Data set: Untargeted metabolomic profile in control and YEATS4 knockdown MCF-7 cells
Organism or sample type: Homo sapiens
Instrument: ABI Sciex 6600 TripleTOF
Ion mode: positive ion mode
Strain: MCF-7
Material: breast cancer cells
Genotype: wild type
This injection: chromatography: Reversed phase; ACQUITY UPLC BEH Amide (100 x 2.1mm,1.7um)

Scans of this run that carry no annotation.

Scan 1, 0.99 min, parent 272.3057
43.058:20, 44.053:20, 56.052:20, 57.080:20, 62.061:40, 67.056:20, 69.069:20, 70.066:20, 71.089:40, 75.028:60, 82.069:20, 83.086:40, 86.096:40, 88.075:20, 95.089:20, 100.077:20, 104.075:40, 117.059:20, 121.103:20, 133.030:20, 254.258:60, 272.307:100

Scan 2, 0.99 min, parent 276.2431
56.049:4, 57.070:7, 69.070:7, 70.064:7, 84.082:42, 86.098:19, 88.077:7, 91.057:24, 100.115:11, 102.097:7, 105.074:36, 106.088:7, 117.074:37, 119.090:7, 129.076:11, 132.088:7, 143.087:7, 174.142:7, 188.146:7, 202.165:15, 258.229:100, 272.312:11

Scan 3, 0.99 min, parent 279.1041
57.071:10, 149.027:100, 201.056:12, 279.107:13

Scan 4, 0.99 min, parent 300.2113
41.040:10, 43.058:5, 45.035:25, 49.005:5, 55.057:15, 56.052:20, 57.070:25, 60.057:5, 67.059:10, 69.071:15, 70.069:10, 81.072:30, 83.091:10, 89.061:67, 95.088:20, 133.095:10, 149.027:100, 201.050:15, 252.284:20, 264.285:49, 279.107:20, 282.286:55

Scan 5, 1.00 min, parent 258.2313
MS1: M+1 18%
43.055:67, 53.060:33, 57.070:67, 69.070:33, 70.068:67, 72.080:33, 81.073:33, 84.082:100, 86.104:67, 89.059:67, 91.056:100, 100.116:67, 105.071:67, 107.090:33, 109.098:33, 111.116:33, 115.056:33, 117.077:100, 119.094:67, 129.074:100, 143.103:67, 157.085:67

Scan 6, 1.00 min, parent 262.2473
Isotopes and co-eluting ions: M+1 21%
44.054:8, 57.072:8, 65.979:8, 70.067:33, 71.087:25, 72.081:8, 80.079:8, 81.068:8, 84.083:8, 86.097:17, 88.079:33, 91.057:8, 93.892:8, 98.955:8, 102.094:42, 117.076:17, 130.072:17, 132.108:17, 143.066:17, 200.210:100, 214.225:17, 234.090:17

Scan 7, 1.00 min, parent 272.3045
41.037:10, 57.074:40, 58.030:20, 60.049:10, 67.054:40, 69.069:20, 71.089:20, 75.026:85, 81.068:20, 82.062:20, 83.087:30, 88.077:30, 93.073:20, 100.080:20, 104.109:30, 117.073:20, 184.096:20, 212.249:20, 224.250:20, 236.249:30, 254.263:30, 272.305:100

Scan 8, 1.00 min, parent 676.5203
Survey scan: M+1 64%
54.892:4, 62.918:4, 75.030:8, 77.099:4, 86.099:8, 98.962:4, 104.114:4, 105.009:4, 111.119:4, 124.122:4, 129.047:4, 184.077:100, 208.044:4, 219.742:4, 223.895:4, 227.207:4, 241.765:4, 254.249:4, 272.274:4, 335.169:4, 351.925:4, 535.492:16

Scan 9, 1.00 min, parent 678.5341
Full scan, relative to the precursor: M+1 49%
184.081:100, 678.539:44

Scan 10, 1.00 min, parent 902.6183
171.798:20, 184.083:100, 194.794:20, 203.248:20, 225.106:20, 227.223:20, 264.241:20, 284.121:20, 300.813:20, 308.809:20, 316.365:20, 319.123:20, 320.664:20, 344.751:20, 351.279:20, 357.220:20, 603.583:40, 678.546:100, 759.603:40, 847.611:60, 884.605:40, 902.615:100

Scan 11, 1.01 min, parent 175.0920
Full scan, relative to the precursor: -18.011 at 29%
44.050:12, 59.049:4, 77.042:9, 79.052:4, 91.061:4, 103.059:4, 104.053:12, 105.036:4, 118.069:6, 128.057:6, 130.069:75, 132.048:100, 146.067:8, 147.061:4, 156.081:4, 157.080:9, 158.066:11

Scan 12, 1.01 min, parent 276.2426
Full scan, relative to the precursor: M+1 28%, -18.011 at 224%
43.054:8, 55.056:13, 57.071:8, 69.077:5, 70.069:8, 71.090:5, 84.082:82, 86.097:24, 88.077:13, 91.058:51, 100.115:11, 105.071:100, 106.092:11, 117.073:58, 119.091:11, 129.076:8, 131.089:16, 132.045:8, 143.086:11, 159.121:20, 202.165:11, 258.233:81

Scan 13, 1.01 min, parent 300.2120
45.034:84, 56.049:17, 57.072:17, 60.046:10, 67.054:10, 69.073:19, 70.067:13, 71.088:10, 81.074:17, 82.066:10, 83.086:10, 89.062:100, 93.072:17, 95.088:17, 97.102:10, 105.074:10, 109.102:10, 133.090:43, 136.067:10, 252.279:33, 264.280:32, 282.290:83

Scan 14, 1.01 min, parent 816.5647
131.078:6, 133.085:6, 135.087:6, 137.164:6, 143.152:11, 150.990:6, 171.881:6, 184.077:100, 185.078:6, 188.877:11, 201.143:6, 264.276:11, 267.337:6, 272.861:6, 273.103:6, 282.285:6, 301.230:6, 302.862:6, 357.390:6, 675.573:46, 782.588:11, 788.555:11

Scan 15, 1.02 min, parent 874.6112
168.993:20, 184.081:100, 198.230:20, 217.774:20, 259.124:20, 278.335:20, 304.991:20, 307.036:20, 312.950:20, 313.848:20, 320.010:20, 411.219:20, 415.983:20, 421.686:20, 434.841:20, 435.694:40, 453.365:20, 473.024:20, 754.576:40, 812.608:40, 816.623:60, 819.578:80

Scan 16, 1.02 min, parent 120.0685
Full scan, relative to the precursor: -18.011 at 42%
42.035:39, 43.018:10, 60.046:100

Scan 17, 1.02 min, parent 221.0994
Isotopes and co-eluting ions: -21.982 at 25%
49.025:12, 55.057:12, 59.052:25, 66.034:12, 71.042:12, 74.024:25, 77.041:12, 81.036:12, 104.051:12, 107.051:74, 121.046:12, 123.058:25, 130.072:74, 132.050:61, 133.082:12, 136.028:12, 146.060:12, 147.069:12, 157.080:61, 158.064:100, 162.070:25, 175.096:37

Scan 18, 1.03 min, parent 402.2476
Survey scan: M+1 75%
87.047:100, 89.061:56, 117.053:14, 123.059:14, 124.067:14, 126.000:14, 127.016:14, 131.074:80, 133.088:42, 136.039:14, 145.087:14, 146.047:14, 151.053:14, 155.016:14, 157.085:14, 163.104:14, 175.104:42, 200.061:28, 203.055:28, 219.128:42, 239.161:28, 261.032:28

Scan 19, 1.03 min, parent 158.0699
41.040:6, 46.028:11, 53.042:3, 54.036:3, 57.071:21, 70.067:3, 72.081:3, 77.038:13, 84.083:3, 91.060:5, 102.100:3, 103.060:20, 115.060:8, 116.068:3, 117.073:3, 128.057:6, 130.069:100, 131.073:6, 142.071:3, 143.075:9

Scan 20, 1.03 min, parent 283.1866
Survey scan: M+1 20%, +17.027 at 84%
45.034:100, 81.073:8, 85.100:8, 86.035:8, 87.047:8, 89.066:36, 93.074:8, 95.085:8, 114.967:8, 119.052:8, 122.076:8, 123.072:8, 124.105:4, 125.091:4, 127.054:4, 130.074:4, 133.088:8, 136.062:8, 137.029:4, 138.061:4, 141.040:8, 244.243:8

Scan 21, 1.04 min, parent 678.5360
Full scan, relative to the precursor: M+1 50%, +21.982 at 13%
184.079:100, 678.528:45

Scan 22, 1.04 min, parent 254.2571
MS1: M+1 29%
47.977:50, 50.081:50, 55.056:50, 59.050:50, 67.061:50, 73.032:50, 80.883:50, 81.072:100, 83.088:100, 87.044:100, 96.936:50, 103.077:50, 107.090:50, 122.062:50, 125.072:50, 135.085:50, 145.919:50, 148.039:50, 222.212:100, 226.781:100, 227.276:100, 229.792:100

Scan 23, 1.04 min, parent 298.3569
41.038:9, 55.055:28, 56.050:37, 59.049:19, 60.046:9, 67.056:28, 69.069:28, 69.922:9, 71.053:9, 72.045:9, 73.029:9, 74.097:19, 79.056:19, 81.073:28, 82.069:9, 83.091:19, 95.088:28, 97.066:19, 105.072:28, 136.067:100, 250.265:19, 280.277:65

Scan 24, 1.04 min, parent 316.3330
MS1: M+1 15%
43.053:2, 45.034:2, 57.068:5, 59.049:2, 70.065:7, 71.089:2, 75.048:2, 85.105:2, 87.045:5, 88.079:7, 95.057:2, 106.090:7, 110.066:2, 143.085:2, 151.095:2, 172.093:2, 175.163:2, 188.933:2, 247.750:5, 256.112:5, 298.317:7, 316.330:100

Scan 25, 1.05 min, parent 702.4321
184.079:100

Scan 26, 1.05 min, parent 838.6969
86.100:4, 184.079:100, 185.082:22, 186.085:5, 262.064:4, 490.174:4, 561.496:4, 646.238:4, 677.766:4, 697.560:5, 702.550:39, 753.549:4, 758.619:4, 773.607:4, 779.544:5, 781.574:4, 802.576:4, 804.579:4, 820.592:4

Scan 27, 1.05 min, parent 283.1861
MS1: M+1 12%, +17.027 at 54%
44.011:16, 44.912:16, 45.034:63, 57.072:32, 68.922:16, 79.041:16, 83.087:16, 84.057:16, 89.064:100, 91.058:16, 97.066:16, 108.889:16, 114.967:32, 119.061:16, 123.031:16, 126.151:16, 133.093:16, 136.069:16, 151.055:16, 164.915:16, 167.095:16, 223.113:32

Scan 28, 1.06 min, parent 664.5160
60.048:7, 71.076:7, 75.991:7, 77.944:7, 89.064:7, 138.910:7, 147.189:7, 149.031:15, 176.167:7, 184.077:63, 185.910:7, 210.967:7, 227.168:7, 259.962:15, 277.220:7, 278.187:7, 280.270:7, 342.389:15, 496.285:15, 552.349:46, 607.418:22, 608.423:100

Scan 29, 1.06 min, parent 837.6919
102.136:4, 162.158:4, 184.077:100, 185.089:28, 186.089:4, 262.059:6, 548.382:4, 552.349:6, 608.423:8, 664.452:4, 696.558:4, 778.547:4

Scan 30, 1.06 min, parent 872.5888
45.064:5, 55.919:5, 175.061:5, 182.821:5, 184.081:35, 185.085:5, 275.286:5, 290.026:5, 319.101:5, 335.239:5, 385.884:5, 398.292:5, 423.029:5, 425.212:5, 479.800:5, 489.716:5, 496.470:5, 534.572:5, 553.013:5, 573.494:10, 837.653:100, 855.612:10

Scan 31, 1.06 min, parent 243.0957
40.914:15, 55.009:15, 70.066:30, 73.104:15, 91.058:15, 92.060:15, 97.067:30, 99.042:15, 106.067:15, 107.081:15, 112.022:15, 117.063:15, 119.051:15, 121.070:30, 123.062:30, 124.034:15, 134.074:15, 135.078:15, 163.079:30, 172.091:91, 198.073:100, 226.085:30

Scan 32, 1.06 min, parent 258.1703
45.034:9, 57.073:9, 70.065:100, 84.082:22, 86.097:9, 91.057:13, 100.113:4, 101.972:4, 103.106:4, 105.075:13, 107.059:4, 114.061:4, 115.065:9, 117.072:22, 123.054:9, 129.072:9, 131.093:9, 144.083:61, 197.048:9, 214.003:9, 223.981:9, 226.880:9

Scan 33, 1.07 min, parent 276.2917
41.040:5, 43.055:5, 44.049:4, 57.069:7, 70.068:22, 71.069:4, 84.084:27, 86.099:7, 88.080:12, 89.082:14, 91.057:16, 100.116:7, 102.093:5, 105.074:16, 106.092:10, 107.093:5, 108.094:7, 117.075:32, 119.088:5, 159.122:7, 258.233:22, 276.291:100

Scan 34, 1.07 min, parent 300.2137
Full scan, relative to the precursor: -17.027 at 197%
45.034:62, 89.062:100, 133.088:24, 252.276:4, 282.290:5

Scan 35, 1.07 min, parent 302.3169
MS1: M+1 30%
45.036:14, 57.072:14, 67.056:14, 70.064:14, 75.044:14, 88.078:20, 89.062:50, 102.056:20, 106.089:27, 114.976:7, 116.072:14, 120.042:7, 120.912:7, 121.073:14, 122.160:7, 130.074:14, 153.988:14, 171.095:14, 270.124:14, 282.207:14, 284.317:14, 302.318:100

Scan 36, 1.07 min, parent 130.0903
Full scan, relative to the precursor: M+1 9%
70.066:100

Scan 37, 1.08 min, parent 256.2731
45.035:95, 70.066:52, 89.062:100, 124.056:4, 128.049:4, 130.067:6, 133.088:8, 212.245:4

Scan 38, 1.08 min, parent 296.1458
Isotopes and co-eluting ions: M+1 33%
45.034:5, 57.034:10, 59.049:15, 81.075:5, 85.031:5, 87.045:15, 89.067:10, 90.917:5, 95.097:5, 101.063:15, 102.057:5, 108.971:5, 110.860:5, 112.901:10, 113.047:5, 121.092:5, 125.001:5, 133.095:5, 136.072:5, 140.971:5, 149.034:20, 150.082:100

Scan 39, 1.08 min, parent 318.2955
44.051:3, 61.030:3, 70.066:8, 71.088:3, 85.103:5, 88.076:15, 91.054:3, 102.097:8, 119.088:3, 146.121:3, 148.088:3, 212.238:5, 256.274:100, 274.276:5, 282.275:12, 300.313:7

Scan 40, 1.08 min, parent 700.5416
164.094:5, 184.079:100, 185.081:5, 195.118:5, 213.993:5, 219.217:5, 221.088:5, 251.090:5, 255.063:5, 256.256:9, 275.269:5, 282.089:5, 288.878:5, 300.900:5, 303.749:5, 306.233:5, 318.320:14, 358.911:5, 427.329:9, 599.350:9, 641.433:14, 660.747:9

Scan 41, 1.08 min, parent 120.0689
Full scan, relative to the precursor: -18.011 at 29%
42.034:31, 43.018:5, 60.047:100

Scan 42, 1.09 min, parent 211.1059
59.053:3, 60.047:10, 62.986:3, 67.055:3, 72.082:6, 80.100:3, 110.067:3, 140.050:3, 140.889:3, 144.102:3, 144.909:3, 145.878:3, 148.039:3, 150.068:3, 151.017:3, 153.074:3, 166.052:3, 167.066:3, 184.096:10, 194.079:6, 195.088:3, 211.104:100

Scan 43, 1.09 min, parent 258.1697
45.033:8, 46.975:7, 50.981:7, 54.077:7, 57.069:8, 70.069:100, 72.078:8, 95.092:8, 99.061:8, 105.071:15, 113.064:15, 115.089:15, 121.072:8, 122.164:8, 144.086:79, 157.104:15, 161.112:8, 165.008:8, 176.798:7, 195.086:8, 197.210:8, 211.110:15

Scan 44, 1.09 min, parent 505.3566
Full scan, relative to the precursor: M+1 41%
70.065:20, 76.973:10, 88.078:10, 106.090:10, 112.124:10, 130.090:64, 216.256:10, 270.290:20, 288.309:100, 293.034:10, 317.691:8, 319.947:8, 320.686:8, 321.391:8, 321.951:8, 322.662:8, 329.285:8, 330.814:8, 341.037:8, 367.253:10, 376.292:10, 491.381:10

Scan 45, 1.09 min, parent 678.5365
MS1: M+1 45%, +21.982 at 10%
184.081:100, 678.527:33

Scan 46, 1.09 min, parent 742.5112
184.079:100, 559.488:4, 599.539:4, 601.547:50, 678.552:20, 683.437:19

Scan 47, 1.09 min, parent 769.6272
83.086:8, 86.101:8, 116.952:4, 145.868:4, 154.945:4, 184.083:100, 185.083:15, 209.120:4, 287.770:4, 296.761:4, 298.786:4, 301.110:4, 308.182:4, 333.280:4, 601.547:11, 626.550:8, 627.581:8, 628.550:32, 709.461:8, 710.461:15, 742.574:11, 767.224:8

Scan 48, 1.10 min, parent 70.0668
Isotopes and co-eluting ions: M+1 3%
41.018:6, 42.039:6, 42.502:6, 43.054:12, 44.052:5, 44.217:6, 47.044:5, 47.949:5, 48.813:6, 51.981:5, 53.017:6, 53.973:5, 54.643:5, 55.058:5, 55.586:5, 56.564:5, 57.261:5, 57.456:5, 59.815:6, 68.052:6, 68.473:6, 70.065:100

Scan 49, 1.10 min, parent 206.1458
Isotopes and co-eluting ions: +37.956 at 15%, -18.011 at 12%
41.039:11, 43.018:22, 45.032:17, 53.990:11, 55.055:11, 56.013:17, 57.071:11, 58.067:50, 59.054:11, 67.055:28, 69.074:11, 70.066:6, 71.895:6, 72.083:11, 74.026:22, 75.024:6, 76.078:100, 84.048:17, 85.065:17, 95.056:11, 102.055:17, 140.113:11

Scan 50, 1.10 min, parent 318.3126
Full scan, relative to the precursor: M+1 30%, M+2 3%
43.054:4, 70.065:4, 71.087:4, 88.079:19, 102.097:6, 212.245:4, 256.270:100, 274.279:4, 282.275:8, 300.294:6, 318.310:76

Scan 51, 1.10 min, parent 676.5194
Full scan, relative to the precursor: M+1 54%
184.079:100, 256.281:3, 318.312:3, 535.504:4, 676.522:36

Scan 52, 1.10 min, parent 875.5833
175.137:17, 184.077:100, 187.000:17, 207.851:17, 215.853:17, 218.841:17, 222.985:17, 229.176:17, 232.867:17, 233.176:17, 363.044:35, 578.546:35, 579.463:35, 676.529:69, 707.531:35, 732.601:35, 754.555:52, 767.422:35, 771.890:35, 788.463:35, 820.599:52, 857.651:35

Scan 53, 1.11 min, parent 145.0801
41.043:7, 41.909:6, 42.036:7, 44.050:14, 51.062:7, 56.052:7, 57.052:7, 62.933:100, 68.044:7, 81.966:7, 83.015:7, 86.066:7, 89.038:7, 91.058:14, 93.962:7, 103.959:7, 116.062:7, 117.062:14, 118.071:55, 128.057:7, 129.048:14, 131.970:7

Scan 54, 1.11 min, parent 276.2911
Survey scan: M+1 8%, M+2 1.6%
57.071:4, 70.065:5, 71.088:4, 88.078:12, 102.094:4, 106.089:9, 256.275:16, 258.274:7, 274.284:100, 276.289:27

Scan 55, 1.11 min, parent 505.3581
62.014:3, 70.068:12, 74.890:3, 99.123:3, 105.069:3, 106.087:3, 117.952:3, 119.018:3, 130.088:100, 136.062:3, 150.977:3, 154.912:3, 155.038:3, 158.103:6, 158.931:3, 164.035:3, 184.083:6, 246.723:3, 258.281:6, 276.287:19, 305.730:6, 376.279:12

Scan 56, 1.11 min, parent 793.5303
130.090:5, 184.081:100, 185.084:13, 579.409:4, 604.571:4, 622.414:4, 650.557:5, 651.561:10, 652.563:78, 734.497:4, 738.559:4, 766.470:5, 775.562:11, 776.557:4, 791.158:4

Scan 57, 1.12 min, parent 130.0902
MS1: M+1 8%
70.068:100

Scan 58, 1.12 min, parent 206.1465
41.040:4, 43.018:8, 56.016:8, 57.070:6, 58.066:37, 59.052:4, 67.060:8, 69.071:4, 70.067:100, 74.027:10, 76.078:40, 84.047:6, 85.067:6, 86.065:4, 95.051:10, 102.058:8, 103.054:4, 105.959:4, 112.077:4, 122.065:6, 130.069:8, 188.138:6

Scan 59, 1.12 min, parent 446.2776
45.032:10, 69.033:20, 73.049:29, 87.046:55, 89.063:20, 117.062:10, 119.070:10, 123.058:10, 130.083:29, 131.073:29, 133.097:20, 142.021:10, 147.069:20, 147.930:10, 149.031:10, 157.916:10, 175.102:100, 184.085:20, 219.141:20, 221.144:20, 283.186:20, 342.035:20

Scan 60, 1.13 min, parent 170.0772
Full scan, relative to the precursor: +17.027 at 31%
41.015:14, 43.017:14, 45.037:7, 48.055:7, 55.018:7, 57.072:7, 70.070:7, 71.089:7, 72.087:7, 77.038:7, 80.017:7, 81.070:14, 82.044:7, 84.084:7, 92.052:22, 93.058:52, 98.061:14, 116.053:22, 128.054:22, 143.064:22, 153.055:22, 170.078:100

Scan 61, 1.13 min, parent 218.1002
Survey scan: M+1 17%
58.994:5, 71.085:3, 86.990:3, 91.058:3, 93.057:3, 114.135:3, 118.069:7, 145.080:100, 157.078:3

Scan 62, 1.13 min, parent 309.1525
59.053:28, 60.045:14, 81.046:14, 86.058:14, 89.043:28, 91.019:14, 98.990:14, 101.063:28, 117.039:89, 118.068:14, 120.046:14, 121.107:28, 122.073:28, 123.081:28, 125.097:14, 145.075:42, 165.117:28, 166.103:28, 175.104:28, 193.115:100, 279.160:28, 291.151:28

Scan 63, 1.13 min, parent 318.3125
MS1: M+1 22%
43.054:4, 57.071:3, 70.064:4, 88.079:17, 102.093:9, 256.274:100, 300.301:13, 318.313:83
